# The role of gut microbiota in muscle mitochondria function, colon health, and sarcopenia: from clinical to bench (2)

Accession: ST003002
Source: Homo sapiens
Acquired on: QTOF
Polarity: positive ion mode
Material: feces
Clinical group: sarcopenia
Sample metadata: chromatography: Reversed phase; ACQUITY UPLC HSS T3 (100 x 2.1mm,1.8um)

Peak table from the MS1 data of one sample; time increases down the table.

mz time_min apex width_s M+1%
70.981 1.59 9.0e2 42 -
245.161 1.59 8.5e2 5 -
231.170 1.59 3.8e2 4 -
264.090 1.60 4.6e2 4 -
126.999 1.60 3.8e2 13 -
190.107 1.60 3.2e2 4 -
53.019 1.60 6.4e2 44 -
188.128 1.60 3.6e2 4 -
184.061 1.61 7.2e2 8 -
69.994 1.61 6.0e2 43 -
126.022 1.61 5.8e2 48 -
183.112 1.61 3.7e2 4 -
74.932 1.61 2.6e2 6 -
212.092 1.62 3.6e2 8 -
130.965 1.62 2.7e2 4 -
138.092 1.63 1.1e3 7 -
131.930 1.63 7.3e2 29 -
91.015 1.63 5.1e2 43 -
166.050 1.63 3.7e2 4 -
70.958 1.64 8.1e2 41 -
125.026 1.64 6.1e2 41 -
223.144 1.64 4.3e2 4 -
159.032 1.64 2.5e2 5 -
180.978 1.65 1.2e3 38 -
174.964 1.65 8.8e2 34 -
145.008 1.65 6.9e2 40 -
190.988 1.65 4.2e2 32 -
78.023 1.65 3.7e2 19 -
267.134 1.65 3.5e2 6 -
288.265 1.65 3.4e2 5 -
214.119 1.65 3.4e2 4 -
218.926 1.65 2.6e2 7 -
70.943 1.65 4.4e2 7 -
153.979 1.65 4.0e2 29 -
132.077 1.65 3.9e2 14 -
228.087 1.65 3.5e2 5 -
142.976 1.66 1.1e3 34 -
141.040 1.66 8.9e2 48 -
113.964 1.66 7.3e2 47 -
142.953 1.66 5.0e2 34 -
258.134 1.66 4.2e2 3 -
175.028 1.67 7.7e2 41 -
199.108 1.67 6.7e2 4 -
273.180 1.67 4.8e2 5 -
331.950 1.67 4.6e2 23 -
260.160 1.68 1.0e3 5 -
191.022 1.68 4.9e2 38 -
118.921 1.68 2.4e2 3 -
96.962 1.69 5.6e2 39 -
116.070 1.69 4.8e2 18 -
108.962 1.69 3.3e2 6 -
182.082 1.70 4.6e2 5 -
159.993 1.70 4.5e2 25 -
189.992 1.70 3.8e2 33 -
157.096 1.70 3.5e2 3 -
141.005 1.70 3.3e2 17 -
187.064 1.71 1.2e3 40 -
224.102 1.71 9.8e2 4 -
171.966 1.71 8.7e2 30 -
112.953 1.71 6.5e2 38 -
225.121 1.71 3.5e2 5 -
119.035 1.72 7.2e2 3 -
206.092 1.72 5.1e2 4 -
245.982 1.72 5.1e2 4 -
84.045 1.72 3.4e2 7 -
122.096 1.72 2.7e2 7 -
170.997 1.73 1.1e3 5 -
171.981 1.73 6.1e2 12 -
152.986 1.73 4.2e2 4 -
180.102 1.73 3.9e2 10 -
81.070 1.73 2.4e2 2 -
255.170 1.74 8.8e2 5 -
239.020 1.74 4.2e2 3 -
87.044 1.74 3.2e2 6 -
163.034 1.75 9.3e2 4 -
275.079 1.75 9.2e2 3 -
295.165 1.75 7.3e2 5 -
56.966 1.75 5.7e2 8 -
201.061 1.75 5.5e2 5 -
170.002 1.75 5.4e2 3 -
139.007 1.75 5.2e2 4 -
100.944 1.75 4.8e2 36 -
213.992 1.75 4.7e2 3 -
211.107 1.75 4.2e2 7 -
298.114 1.75 3.9e2 3 -
215.058 1.75 3.4e2 2 -
159.112 1.75 1.1e3 4 -
219.133 1.75 9.1e2 6 -
239.114 1.75 4.8e2 3 -
261.099 1.75 4.4e2 2 -
288.265 1.75 4.3e2 7 -
220.011 1.75 3.2e2 2 -
82.015 1.75 3.1e2 3 -
151.061 1.76 6.3e2 3 -
290.044 1.76 5.6e2 2 -
198.044 1.76 4.3e2 3 -
83.049 1.76 3.3e2 2 -
235.031 1.76 2.9e2 2 -
245.150 1.77 7.7e2 7 -
254.139 1.77 5.6e2 4 -
230.007 1.77 2.9e2 3 -
250.093 1.78 4.4e2 2 -
209.128 1.79 1.0e3 4 -
88.076 1.79 3.8e2 5 -
69.070 1.79 3.5e2 3 -
345.285 1.80 5.0e2 2 -
210.113 1.80 3.6e2 6 -
252.110 1.80 7.8e2 4 -
149.060 1.81 1.2e3 3 -
91.055 1.81 1.0e3 3 -
204.033 1.81 7.6e2 3 -
210.050 1.81 5.3e2 3 -
105.045 1.81 4.6e2 3 -
350.169 1.81 3.9e2 3 -
188.068 1.81 3.4e2 3 -
256.128 1.81 3.0e2 3 -
251.139 1.82 1.1e3 6 -
79.055 1.82 9.3e2 5 -
93.070 1.82 8.0e2 4 -
339.039 1.82 6.7e2 3 -
175.008 1.82 6.6e2 4 -
267.028 1.82 6.3e2 3 -
236.128 1.83 4.3e2 4 -
267.134 1.84 4.9e2 7 -
390.653 1.84 4.7e2 5 -
226.110 1.84 2.8e2 2 -
280.129 1.85 1.2e3 4 -
246.145 1.85 1.1e3 4 -
256.964 1.85 9.6e2 28 -
158.937 1.85 5.7e2 28 -
285.145 1.85 5.0e2 2 -
209.092 1.85 3.8e2 3 -
211.107 1.85 1.0e3 4 -
178.123 1.85 6.0e2 8 -
136.039 1.85 4.4e2 12 -
199.106 1.85 3.4e2 2 -
272.937 1.85 2.9e2 6 -
189.124 1.86 1.2e3 4 -
102.969 1.86 8.4e2 40 -
236.103 1.86 7.8e2 5 -
188.128 1.86 5.0e2 3 -
110.035 1.86 4.5e2 2 -
227.102 1.86 4.4e2 3 -
207.113 1.86 4.2e2 3 -
200.022 1.86 3.6e2 15 -
269.150 1.87 6.0e2 4 -
170.129 1.87 5.4e2 6 -
176.070 1.87 4.5e2 9 -
68.995 1.87 4.5e2 27 -
134.060 1.87 4.2e2 5 -
291.095 1.87 3.1e2 6 -
127.050 1.88 9.0e2 3 -
151.062 1.88 6.9e2 3 -
269.113 1.88 6.4e2 7 -
289.939 1.88 4.4e2 38 -
308.161 1.88 4.0e2 2 -
243.134 1.89 6.5e2 6 -
81.070 1.89 4.2e2 7 -
139.075 1.89 3.0e2 5 -
169.097 1.90 5.7e2 2 -
349.150 1.90 5.5e2 2 -
409.196 1.90 4.3e2 2 -
186.035 1.90 3.2e2 5 -
154.050 1.90 9.5e2 4 -
222.085 1.90 5.3e2 3 -
261.144 1.90 4.5e2 4 -
203.058 1.90 3.7e2 3 -
81.033 1.90 3.1e2 3 -
225.121 1.90 3.1e2 3 -
298.138 1.90 3.0e2 2 -
229.154 1.91 4.1e2 7 -
71.953 1.91 4.0e2 39 -
204.102 1.91 3.8e2 2 -
249.125 1.92 7.3e2 7 -
168.077 1.92 5.3e2 2 -
126.999 1.92 3.1e2 4 -
332.616 1.94 4.8e2 3 -
83.050 1.95 4.6e2 5 -
431.018 1.95 4.6e2 4 -
403.971 1.95 4.5e2 4 -
235.996 1.95 4.4e2 4 -
248.985 1.95 4.3e2 5 -
626.276 1.95 3.4e2 3 -
244.076 1.95 3.1e2 3 -
56.050 1.95 6.3e2 4 -
250.118 1.95 4.9e2 6 -
350.050 1.95 4.2e2 3 -
239.070 1.95 3.2e2 4 -
221.126 1.96 1.3e3 3 -
289.040 1.96 1.2e3 3 -
348.052 1.96 1.0e3 4 -
450.151 1.96 9.8e2 3 -
252.055 1.96 9.1e2 3 -
288.032 1.96 7.2e2 4 -
253.063 1.96 6.5e2 2 -
161.095 1.96 6.3e2 2 -
356.158 1.96 6.2e2 3 -
119.551 1.96 6.0e2 3 -
254.071 1.96 6.0e2 2 -
335.062 1.96 5.9e2 3 -
